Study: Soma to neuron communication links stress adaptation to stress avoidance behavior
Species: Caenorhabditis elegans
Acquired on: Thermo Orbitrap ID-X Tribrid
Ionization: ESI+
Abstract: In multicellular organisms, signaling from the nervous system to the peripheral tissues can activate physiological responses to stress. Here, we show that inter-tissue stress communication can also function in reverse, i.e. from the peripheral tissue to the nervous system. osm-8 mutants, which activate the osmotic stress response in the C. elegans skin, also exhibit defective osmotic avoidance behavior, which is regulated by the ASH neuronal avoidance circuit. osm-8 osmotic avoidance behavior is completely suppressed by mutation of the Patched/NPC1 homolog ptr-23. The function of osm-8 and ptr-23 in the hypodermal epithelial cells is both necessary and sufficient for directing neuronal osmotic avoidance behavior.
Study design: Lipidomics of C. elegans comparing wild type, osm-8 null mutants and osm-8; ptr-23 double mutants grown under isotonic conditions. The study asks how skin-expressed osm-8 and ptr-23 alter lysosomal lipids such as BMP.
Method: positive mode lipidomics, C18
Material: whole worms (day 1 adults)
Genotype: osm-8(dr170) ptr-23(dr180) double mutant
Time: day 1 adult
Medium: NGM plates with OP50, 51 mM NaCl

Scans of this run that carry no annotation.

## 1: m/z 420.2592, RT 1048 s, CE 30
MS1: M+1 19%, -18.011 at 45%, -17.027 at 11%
88.1120 / 999; 125.0202 / 721; 125.9075 / 886; 179.7976 / 818

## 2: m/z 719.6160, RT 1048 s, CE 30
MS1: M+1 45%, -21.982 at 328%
76.8924 / 10; 79.9577 / 55; 659.5960 / 30; 719.6152 / 999

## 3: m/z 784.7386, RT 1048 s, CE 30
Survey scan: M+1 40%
82.9863 / 38; 88.1120 / 999; 184.0733 / 200; 574.3854 / 41; 675.9713 / 40; 700.2575 / 42

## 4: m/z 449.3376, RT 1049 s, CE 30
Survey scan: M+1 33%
59.0604 / 999; 87.1065 / 134; 88.1118 / 237; 407.1329 / 146

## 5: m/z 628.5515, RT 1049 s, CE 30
89.0596 / 668; 107.1400 / 308; 133.0860 / 999; 212.1998 / 279; 239.7273 / 270; 369.2993 / 400; 446.7372 / 309

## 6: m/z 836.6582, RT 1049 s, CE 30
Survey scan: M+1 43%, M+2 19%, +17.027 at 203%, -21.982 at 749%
92.9626 / 42; 184.0732 / 109; 185.0757 / 28; 707.9009 / 21; 732.4399 / 24; 836.6578 / 999

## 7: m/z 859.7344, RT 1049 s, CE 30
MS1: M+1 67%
114.9204 / 336; 184.0740 / 999; 248.9228 / 348; 250.2534 / 543

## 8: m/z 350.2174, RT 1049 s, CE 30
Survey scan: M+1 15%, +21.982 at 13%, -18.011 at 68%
51.7641 / 973; 55.7715 / 891; 88.5062 / 965; 134.8946 / 985; 159.1662 / 904; 236.4823 / 999; 282.3040 / 896

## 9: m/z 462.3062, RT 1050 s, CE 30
88.1120 / 999; 97.0647 / 377; 97.1012 / 567; 100.0223 / 368; 102.1276 / 820; 391.0655 / 357

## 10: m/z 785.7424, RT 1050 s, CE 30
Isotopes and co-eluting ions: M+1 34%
88.1120 / 999; 184.0736 / 288; 357.8618 / 69; 431.0626 / 90; 744.1231 / 73

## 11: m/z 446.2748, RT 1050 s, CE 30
88.1118 / 999; 94.0173 / 182; 102.1275 / 337; 146.1420 / 181

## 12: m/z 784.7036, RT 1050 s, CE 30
88.1119 / 999; 141.8215 / 44; 164.0084 / 79; 167.9462 / 44; 184.0724 / 90; 574.2455 / 47; 621.5843 / 54

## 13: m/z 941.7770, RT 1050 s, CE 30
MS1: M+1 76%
102.8368 / 710; 123.6201 / 595; 154.1167 / 600; 158.0813 / 999; 303.5253 / 712; 848.0364 / 828

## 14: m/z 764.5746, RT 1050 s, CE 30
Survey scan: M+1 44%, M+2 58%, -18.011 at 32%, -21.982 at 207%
102.1275 / 999; 109.9088 / 59; 184.0723 / 63; 622.5865 / 88; 623.5854 / 280

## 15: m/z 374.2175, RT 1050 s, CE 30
53.9065 / 215; 88.1118 / 999; 161.9355 / 212; 359.7935 / 234

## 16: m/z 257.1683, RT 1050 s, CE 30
125.8533 / 186; 257.1675 / 999

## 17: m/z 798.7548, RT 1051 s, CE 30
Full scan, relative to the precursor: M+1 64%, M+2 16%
102.1275 / 599; 159.1782 / 135; 184.0740 / 412; 236.7431 / 149; 250.2522 / 999; 251.2563 / 388; 518.9069 / 143; 728.6992 / 148

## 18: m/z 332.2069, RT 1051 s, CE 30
57.9297 / 308; 88.1121 / 999; 186.1282 / 296; 318.8592 / 315

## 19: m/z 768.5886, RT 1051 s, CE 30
84.0807 / 330; 117.9212 / 251; 120.9667 / 395; 123.1173 / 302; 164.0090 / 514; 166.1591 / 299; 184.0741 / 352; 187.9548 / 271; 328.8571 / 302; 368.3527 / 899; 447.3473 / 566; 605.5857 / 654; 725.5446 / 845; 733.6131 / 999

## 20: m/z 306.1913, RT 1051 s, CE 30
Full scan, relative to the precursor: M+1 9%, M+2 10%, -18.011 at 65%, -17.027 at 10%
82.9681 / 915; 173.0079 / 999

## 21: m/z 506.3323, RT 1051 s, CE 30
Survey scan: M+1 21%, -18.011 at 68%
88.1118 / 999; 112.9008 / 162; 153.8249 / 225; 187.1708 / 178

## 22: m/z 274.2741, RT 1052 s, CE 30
50.3663 / 164; 53.2617 / 166; 68.1174 / 147; 69.1609 / 149; 239.1272 / 228; 274.2729 / 999

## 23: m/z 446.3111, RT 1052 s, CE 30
88.1119 / 999; 89.2064 / 174; 102.1278 / 340; 111.3363 / 142; 114.8835 / 154; 202.5175 / 191

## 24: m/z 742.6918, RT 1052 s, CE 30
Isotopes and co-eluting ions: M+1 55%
113.0595 / 999; 173.0815 / 518; 184.0725 / 247; 251.2554 / 228

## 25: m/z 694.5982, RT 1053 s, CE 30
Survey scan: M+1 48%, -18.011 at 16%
88.1118 / 999; 224.2726 / 797; 310.8449 / 895

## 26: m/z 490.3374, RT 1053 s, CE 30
59.0604 / 346; 88.1119 / 999; 94.9296 / 182; 102.1269 / 260

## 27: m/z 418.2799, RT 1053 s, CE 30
59.0605 / 469; 64.0701 / 290; 88.1121 / 999; 102.1278 / 329

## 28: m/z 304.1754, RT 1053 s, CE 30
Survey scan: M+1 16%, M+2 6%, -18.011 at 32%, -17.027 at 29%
112.0799 / 999; 239.2841 / 876

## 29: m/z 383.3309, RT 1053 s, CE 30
55.1095 / 180; 56.9343 / 196; 60.8828 / 186; 62.3185 / 212; 65.2892 / 208; 88.6280 / 198; 89.1178 / 200; 145.7148 / 206; 326.4277 / 178; 365.4569 / 211; 383.3317 / 999

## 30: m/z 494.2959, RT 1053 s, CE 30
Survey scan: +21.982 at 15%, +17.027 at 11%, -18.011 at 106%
54.5293 / 577; 59.0603 / 999; 65.5879 / 681; 102.1274 / 856; 135.2616 / 635

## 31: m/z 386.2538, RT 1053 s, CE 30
69.0763 / 180; 88.1116 / 999; 102.1276 / 224; 130.9203 / 219

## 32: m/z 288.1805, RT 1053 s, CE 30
88.0756 / 578; 106.0861 / 999; 192.9133 / 93; 227.2010 / 236

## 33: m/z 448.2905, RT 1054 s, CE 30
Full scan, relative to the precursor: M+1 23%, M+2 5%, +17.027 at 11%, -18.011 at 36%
59.0605 / 151; 88.1118 / 999; 99.0439 / 153; 102.1272 / 255

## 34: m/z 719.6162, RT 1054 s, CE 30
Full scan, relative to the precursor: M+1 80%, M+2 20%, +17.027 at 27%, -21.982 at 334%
85.0648 / 167; 421.3300 / 480; 422.3350 / 448; 463.9293 / 115; 600.5097 / 337; 719.6169 / 999

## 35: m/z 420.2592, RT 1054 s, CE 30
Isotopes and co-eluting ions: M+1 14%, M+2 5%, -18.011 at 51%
59.0605 / 543; 60.0045 / 524; 60.0810 / 595; 88.1119 / 999; 118.1137 / 595

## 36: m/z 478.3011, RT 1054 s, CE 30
59.0602 / 34; 61.0272 / 27; 88.1119 / 999; 102.1275 / 39; 330.9046 / 30

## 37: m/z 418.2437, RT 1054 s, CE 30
60.0804 / 320; 74.0965 / 352; 88.1120 / 999; 102.1283 / 305

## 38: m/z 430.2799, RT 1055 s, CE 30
52.0373 / 147; 55.8173 / 174; 79.8141 / 147; 88.1119 / 999; 102.1272 / 238; 123.5089 / 152; 143.2838 / 144

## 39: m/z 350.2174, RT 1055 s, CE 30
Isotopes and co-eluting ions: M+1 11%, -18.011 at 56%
143.5145 / 990; 144.7669 / 999; 169.1145 / 920

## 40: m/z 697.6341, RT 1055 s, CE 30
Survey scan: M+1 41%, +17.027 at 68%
113.0601 / 999; 173.0808 / 363; 203.9547 / 293; 486.4906 / 382; 511.4556 / 329; 625.9205 / 290
